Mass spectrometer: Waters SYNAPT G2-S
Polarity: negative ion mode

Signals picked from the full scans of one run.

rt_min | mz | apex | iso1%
7.26 | 267.114 | 2.5e3 | -
7.26 | 130.966 | 1.9e3 | -
7.26 | 378.917 | 1.2e3 | -
7.26 | 567.299 | 1.0e3 | 45
7.26 | 292.925 | 4.2e2 | -
7.27 | 556.329 | 2.9e3 | 37
7.27 | 335.059 | 1.9e3 | 26
7.27 | 413.219 | 5.6e2 | -
7.27 | 624.317 | 4.7e2 | -
7.27 | 361.157 | 4.6e2 | -
7.29 | 509.217 | 2.3e3 | 28
7.29 | 478.262 | 2.1e3 | 32
7.29 | 384.934 | 1.6e3 | -
7.29 | 751.327 | 7.6e2 | -
7.29 | 295.116 | 7.2e2 | -
7.29 | 588.896 | 6.7e2 | -
7.29 | 349.202 | 6.5e2 | -
7.29 | 577.206 | 5.5e2 | -
7.29 | 224.063 | 5.0e2 | -
7.31 | 661.357 | 4.1e3 | 37
7.31 | 515.268 | 2.5e3 | 34
7.31 | 433.220 | 2.2e3 | -
7.31 | 462.285 | 5.6e2 | -
7.31 | 583.252 | 4.1e2 | -
7.32 | 270.135 | 1.9e3 | -
7.32 | 338.122 | 1.3e3 | -
7.32 | 562.312 | 1.3e3 | -
7.32 | 154.947 | 7.5e2 | -
7.32 | 549.305 | 6.8e2 | -
7.32 | 238.932 | 5.5e2 | -
7.32 | 418.186 | 5.2e2 | -
7.32 | 459.164 | 4.9e2 | -
7.32 | 298.943 | 4.9e2 | -
7.32 | 538.319 | 3.9e2 | -
7.35 | 335.101 | 2.1e3 | -
7.35 | 452.922 | 1.2e3 | -
7.35 | 452.257 | 5.9e2 | -
7.35 | 224.939 | 5.1e2 | -
7.37 | 393.264 | 3.7e3 | -
7.37 | 227.129 | 1.9e3 | -
7.37 | 242.943 | 1.8e3 | -
7.37 | 461.251 | 1.5e3 | -
7.37 | 249.110 | 1.4e3 | -
7.37 | 481.206 | 1.2e3 | -
7.37 | 547.289 | 1.1e3 | -
7.37 | 268.116 | 8.6e2 | -
7.37 | 527.269 | 7.3e2 | -
7.37 | 540.299 | 6.3e2 | -
7.37 | 566.312 | 5.2e2 | -
7.37 | 283.109 | 5.0e2 | -
7.39 | 649.356 | 2.0e3 | 46
7.39 | 478.317 | 8.7e2 | -
7.39 | 183.139 | 8.7e2 | -
7.39 | 717.345 | 6.0e2 | -
7.39 | 518.868 | 5.4e2 | -
7.40 | 415.233 | 2.9e3 | -
7.40 | 653.290 | 1.8e3 | -
7.40 | 529.282 | 1.6e3 | 35
7.40 | 629.327 | 8.1e2 | -
7.40 | 721.277 | 6.1e2 | -
7.40 | 330.137 | 5.2e2 | -
7.40 | 150.916 | 4.0e2 | -
7.42 | 429.212 | 2.4e3 | -
7.42 | 508.146 | 1.7e3 | -
7.42 | 379.173 | 1.1e3 | -
7.42 | 420.191 | 1.1e3 | -
7.42 | 647.342 | 7.4e2 | -
7.42 | 487.342 | 7.4e2 | -
7.42 | 346.168 | 5.3e2 | -
7.42 | 318.126 | 4.7e2 | -
7.42 | 306.918 | 4.5e2 | -
7.42 | 347.185 | 4.0e2 | -
7.44 | 486.164 | 3.8e3 | -
7.44 | 571.323 | 1.9e3 | -
7.44 | 503.336 | 1.8e3 | -
7.44 | 696.234 | 1.0e3 | 29
7.44 | 692.222 | 5.6e2 | -
7.44 | 906.204 | 5.3e2 | 74
7.46 | 770.236 | 3.5e3 | 38
7.46 | 1019.562 | 3.0e3 | 76
7.46 | 517.283 | 2.8e3 | 30
7.46 | 556.247 | 2.8e3 | 27
7.46 | 838.223 | 1.8e3 | 37
7.46 | 628.245 | 1.2e3 | 52
7.46 | 1087.549 | 1.2e3 | -
7.46 | 582.242 | 1.2e3 | -
7.46 | 610.300 | 1.0e3 | -
7.46 | 520.271 | 9.5e2 | -
7.46 | 906.212 | 8.7e2 | 45
7.46 | 764.219 | 8.0e2 | -
7.46 | 545.277 | 7.6e2 | -
7.46 | 559.246 | 7.3e2 | -
7.46 | 1155.535 | 6.2e2 | -
7.46 | 832.203 | 5.9e2 | -
7.46 | 598.210 | 5.9e2 | -
7.46 | 624.229 | 5.8e2 | -
7.46 | 297.113 | 5.4e2 | -
7.46 | 585.268 | 5.1e2 | -
7.46 | 650.228 | 5.0e2 | -
7.46 | 974.193 | 4.4e2 | -
